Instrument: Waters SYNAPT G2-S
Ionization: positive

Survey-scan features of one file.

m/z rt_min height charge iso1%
911.734 13.87 1.5e3 1 57
893.701 13.87 1.4e3 1 59
907.715 13.87 1.2e3 - -
747.556 13.87 1.1e3 - -
171.099 13.87 1.0e3 - -
867.685 13.87 9.8e2 - -
761.572 13.87 9.7e2 - -
1167.254 13.87 9.5e2 - -
920.718 13.87 9.3e2 - -
259.166 13.87 9.0e2 - -
1170.256 13.87 7.9e2 - -
725.440 13.87 7.4e2 - -
695.441 13.87 7.4e2 - -
335.125 13.87 7.3e2 - -
651.415 13.87 7.1e2 - -
637.392 13.87 7.0e2 - -
666.345 13.87 6.8e2 - -
901.650 13.87 6.5e2 - -
906.758 13.89 2.7e3 - -
417.125 13.89 2.2e3 - -
860.710 13.89 1.8e3 1 52
158.096 13.89 1.8e3 - -
857.750 13.89 1.7e3 - -
866.727 13.89 1.3e3 - -
827.652 13.89 1.2e3 1 62
664.437 13.89 1.0e3 - -
813.644 13.89 1.0e3 - -
787.621 13.89 8.5e2 - -
917.701 13.89 8.4e2 - -
870.757 13.89 8.1e2 - -
1096.236 13.89 8.0e2 - -
915.759 13.89 7.6e2 - -
241.705 13.89 7.0e2 - -
182.191 13.90 3.2e3 - -
848.773 13.90 1.1e3 - -
402.156 13.90 8.4e2 - -
642.423 13.90 8.4e2 - -
584.373 13.90 8.1e2 - -
349.183 13.90 7.8e2 - -
861.711 13.90 7.3e2 - -
